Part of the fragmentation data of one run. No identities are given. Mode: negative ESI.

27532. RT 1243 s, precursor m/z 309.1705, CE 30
(213.148, 66)
(149.045, 68)
(101.141, 64)
(98.024, 100)

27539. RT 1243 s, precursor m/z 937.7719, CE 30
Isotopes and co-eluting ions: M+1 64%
(308.731, 73)
(271.916, 100)
(255.233, 81)
(132.203, 72)

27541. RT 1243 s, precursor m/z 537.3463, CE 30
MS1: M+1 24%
(477.330, 100)
(400.580, 47)
(196.688, 40)
(194.497, 41)
(169.518, 38)
(59.014, 95)

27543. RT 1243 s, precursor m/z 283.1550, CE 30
(283.264, 100)

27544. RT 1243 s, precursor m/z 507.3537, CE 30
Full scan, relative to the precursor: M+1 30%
(406.458, 33)
(191.823, 32)
(126.876, 28)
(59.014, 100)

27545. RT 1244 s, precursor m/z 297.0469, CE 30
(215.092, 97)
(59.014, 100)

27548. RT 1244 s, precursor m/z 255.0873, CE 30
(255.088, 71)
(173.046, 100)

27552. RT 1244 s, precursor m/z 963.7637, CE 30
(309.090, 76)
(273.066, 100)
(144.662, 84)

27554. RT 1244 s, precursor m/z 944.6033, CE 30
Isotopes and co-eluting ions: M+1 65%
(771.463, 100)
(265.034, 96)
(256.884, 92)
(207.504, 96)
(141.689, 90)
(125.757, 99)
(120.709, 90)
(105.275, 92)
(99.679, 82)

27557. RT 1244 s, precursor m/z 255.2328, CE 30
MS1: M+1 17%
(255.233, 100)
(173.045, 1)

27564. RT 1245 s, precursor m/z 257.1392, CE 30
(257.140, 100)
(153.092, 59)

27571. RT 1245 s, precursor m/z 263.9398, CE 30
(131.165, 85)
(83.118, 100)
(70.433, 83)

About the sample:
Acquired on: Thermo Orbitrap ID-X Tribrid
Preparation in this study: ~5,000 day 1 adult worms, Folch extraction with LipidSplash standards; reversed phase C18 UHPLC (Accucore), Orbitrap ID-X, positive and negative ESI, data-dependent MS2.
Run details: run type: pooled QC; method: negative mode lipidomics, C18; material: Worms; chromatography: Reversed phase; Thermo Accucore Vanquish C18+ UHPLC (100 x 2.1mm, 1.5um)
Project: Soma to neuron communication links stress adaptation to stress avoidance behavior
